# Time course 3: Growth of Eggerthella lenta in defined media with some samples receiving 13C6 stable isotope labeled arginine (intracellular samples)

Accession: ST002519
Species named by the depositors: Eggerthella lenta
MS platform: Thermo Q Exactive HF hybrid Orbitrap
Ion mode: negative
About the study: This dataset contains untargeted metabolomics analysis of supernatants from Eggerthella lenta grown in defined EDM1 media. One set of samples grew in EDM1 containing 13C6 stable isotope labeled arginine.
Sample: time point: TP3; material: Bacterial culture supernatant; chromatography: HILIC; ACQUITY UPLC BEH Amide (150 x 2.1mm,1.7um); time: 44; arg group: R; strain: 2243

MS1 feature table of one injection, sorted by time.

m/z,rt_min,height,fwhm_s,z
382.0214,8.60,3.8e4,4,-
291.9820,8.60,3.6e4,6,-
307.9976,8.60,3.0e4,7,-
300.9717,8.60,3.0e4,5,-
312.9990,8.60,2.9e4,6,-
143.9521,8.60,2.8e4,14,-
426.0726,8.60,2.7e4,4,-
438.0285,8.60,2.5e4,5,-
494.0587,8.60,2.2e4,5,-
212.9897,8.60,2.2e4,3,-
184.9634,8.60,2.1e4,6,-
360.9745,8.60,2.0e4,6,-
471.0205,8.60,2.0e4,3,-
435.0213,8.60,2.0e4,5,-
84.0092,8.60,1.9e4,8,-
504.0156,8.60,1.7e4,5,-
299.9636,8.60,1.6e4,3,-
98.9544,8.60,1.6e4,10,-
61.2413,8.60,1.5e4,4,-
165.0751,8.60,1.5e4,20,-
457.0018,8.60,1.4e4,5,-
213.0732,8.60,1.3e4,12,-
195.9285,8.60,1.3e4,6,-
428.9619,8.60,1.3e4,5,-
130.0510,8.61,2.0e5,21,-
111.0200,8.61,1.7e5,11,-
102.0197,8.61,1.7e5,31,-
161.9940,8.61,1.1e5,7,-
240.0104,8.61,1.1e5,8,-
390.8708,8.61,5.0e4,17,-
203.9369,8.61,4.5e4,7,-
163.9911,8.61,4.1e4,6,-
61.9790,8.61,3.5e4,9,-
312.9510,8.61,3.3e4,6,-
231.9427,8.61,3.2e4,14,-
144.0455,8.61,2.7e4,33,-
278.0009,8.61,1.9e4,5,-
324.9869,8.61,1.7e4,6,-
307.0080,8.61,1.6e4,9,-
229.9081,8.61,1.6e4,8,-
143.0543,8.61,1.5e4,25,-
112.0405,8.61,1.5e4,22,-
329.9775,8.61,1.4e4,6,-
103.0402,8.61,1.4e4,30,-
247.9904,8.61,1.4e4,11,-
231.9062,8.63,1.5e4,8,-
245.0757,8.63,1.3e4,4,-
193.9314,8.64,4.8e4,6,-
248.9585,8.64,2.5e4,8,-
147.9631,8.64,1.3e4,4,-
243.9532,8.65,6.6e4,8,-
148.9702,8.65,2.1e4,4,-
143.9157,8.65,1.8e4,6,-
391.8718,8.65,1.5e4,14,-
311.9410,8.65,1.4e4,5,-
201.9062,8.66,6.6e4,5,-
197.9633,8.66,4.7e4,4,-
316.9093,8.66,3.1e4,5,-
249.9660,8.66,2.7e4,5,-
116.9062,8.66,2.7e4,14,-
121.9441,8.66,1.9e4,4,-
317.9534,8.66,1.9e4,4,-
119.9075,8.66,1.9e4,7,-
144.8922,8.66,1.7e4,7,-
256.8466,8.66,1.3e4,6,-
113.9263,8.67,1.3e5,8,-
136.8917,8.67,8.1e4,4,-
129.9758,8.67,6.8e4,4,-
177.9032,8.67,5.6e4,4,-
215.8769,8.67,5.4e4,4,-
223.9087,8.67,5.0e4,4,-
273.8914,8.67,4.9e4,4,-
163.8975,8.67,4.3e4,7,-
161.9137,8.67,3.8e4,5,-
135.8948,8.67,3.4e4,6,-
181.9474,8.67,3.2e4,7,-
271.9479,8.67,3.1e4,4,-
214.8800,8.67,3.0e4,4,-
229.9013,8.67,2.9e4,3,-
258.9163,8.67,2.8e4,4,-
184.9160,8.67,2.7e4,3,-
132.9002,8.67,1.9e4,4,-
102.9569,8.67,1.9e4,3,-
196.9033,8.67,1.7e4,5,-
180.9732,8.67,1.7e4,4,-
257.8568,8.67,1.7e4,11,-
236.9531,8.67,1.6e4,11,-
274.8909,8.67,1.3e4,4,-
213.8800,8.69,1.4e5,5,-
196.8949,8.69,3.1e4,5,-
295.0524,8.69,2.9e4,3,-
204.9322,8.69,2.2e4,7,-
153.8686,8.69,2.0e4,4,-
212.1324,8.69,1.8e4,20,-
91.0003,8.69,1.8e4,5,-
326.9037,8.69,1.5e4,5,-
240.8712,8.69,1.4e4,4,-
236.0155,8.70,7.8e4,4,-
273.0706,8.70,6.5e4,4,-
216.8539,8.70,5.8e4,6,-
305.0080,8.70,3.1e4,3,-
304.0019,8.70,2.8e4,3,-
362.8758,8.70,2.8e4,15,-
249.9224,8.70,2.3e4,7,-
165.8945,8.70,2.2e4,6,-
237.8713,8.70,1.3e4,5,-
214.0335,8.71,1.8e5,4,-
337.0634,8.71,1.6e5,3,-
201.9815,8.71,1.2e5,3,-
266.0050,8.71,9.5e4,4,-
285.9639,8.71,8.2e4,4,-
168.0278,8.71,7.8e4,4,-
129.0388,8.71,6.5e4,12,-
244.0229,8.71,5.7e4,3,-
359.0452,8.71,4.4e4,3,-
209.0417,8.71,4.3e4,3,-
204.0046,8.71,3.9e4,3,-
184.9785,8.71,2.7e4,3,-
243.9767,8.71,2.1e4,3,-
171.9106,8.71,2.1e4,9,-
267.9530,8.71,1.9e4,6,-
227.9609,8.71,1.7e4,3,-
156.0303,8.71,1.4e4,7,-
233.1549,8.71,1.4e4,30,-
89.0245,8.72,1.9e5,15,-
147.0430,8.72,3.1e4,3,-
128.0085,8.72,1.8e4,5,-
145.0702,8.72,1.6e4,13,-
112.9641,8.72,1.4e4,12,-
137.0245,8.73,2.1e4,5,-
90.9878,8.74,5.9e4,12,-
490.1128,8.74,2.3e4,7,-
116.9962,8.74,1.3e4,9,-
578.2001,8.75,1.3e5,6,1
568.2444,8.75,7.6e4,7,-
752.2877,8.75,3.4e4,6,-
231.9932,8.75,2.7e4,7,-
117.0221,8.75,2.5e4,5,-
288.0815,8.77,1.7e5,6,-
230.0240,8.77,1.7e5,6,-
87.2965,8.77,1.1e5,4,-
174.7364,8.77,9.8e4,3,-
173.4437,8.77,9.8e4,3,-
87.2982,8.77,8.6e4,4,-
98.9393,8.77,8.1e4,40,-
220.0940,8.77,6.5e4,4,-
132.9234,8.77,5.9e4,3,-
213.0134,8.77,3.7e4,5,-
112.9993,8.77,3.6e4,6,-
258.0809,8.77,1.8e4,31,-
135.0299,8.77,1.5e5,12,-
180.1086,8.77,4.0e4,5,-
100.9150,8.77,3.2e4,9,-
87.5476,8.77,2.5e4,4,-
187.9366,8.77,2.2e4,7,-
238.0814,8.77,2.1e4,5,-
259.1051,8.79,4.3e4,4,-
156.0126,8.79,2.4e4,19,-
210.0189,8.79,2.3e4,6,-
71.0138,8.79,2.3e4,6,-
100.9530,8.79,1.7e4,22,-
355.0281,8.80,3.2e4,3,-
111.0200,8.81,1.6e5,21,-
165.0405,8.81,4.7e4,10,-
275.0147,8.81,3.6e4,7,-
387.1404,8.81,3.1e4,6,-
775.2784,8.81,3.0e4,6,-
359.0280,8.81,2.8e4,7,-
189.9456,8.81,1.4e4,3,-
210.0652,8.82,1.6e5,9,1
516.2052,8.82,1.4e5,3,-
294.0475,8.82,8.2e4,9,-
175.9246,8.82,2.3e4,19,-
190.8885,8.82,2.1e4,24,-
143.9521,8.82,2.1e4,3,-
469.1436,8.82,1.7e4,4,-
569.2472,8.82,1.7e4,3,-
259.0662,8.83,1.2e5,8,-
449.1095,8.83,8.1e4,6,-
257.0111,8.83,5.8e4,8,-
456.1445,8.83,1.9e4,4,-
501.0810,8.83,1.7e4,4,-
276.0133,8.83,1.6e4,6,-
494.1070,8.83,1.4e4,4,-
439.1540,8.84,4.3e4,5,-
314.0065,8.84,4.3e4,7,-
232.0472,8.84,4.1e4,9,-
491.1259,8.84,2.8e4,9,-
212.1311,8.84,1.8e4,14,-
234.0443,8.84,1.7e4,9,-
343.1240,8.84,1.3e4,4,-
320.0190,8.85,5.9e4,10,-
517.0969,8.85,1.9e4,5,-
231.9211,8.85,1.6e4,4,-
439.0833,8.87,3.4e4,6,-
507.1417,8.87,1.5e4,5,-
352.9990,8.87,1.4e4,4,-
441.0785,8.87,1.3e4,5,-
248.9221,8.88,1.2e5,14,-
377.0861,8.88,9.9e4,4,-
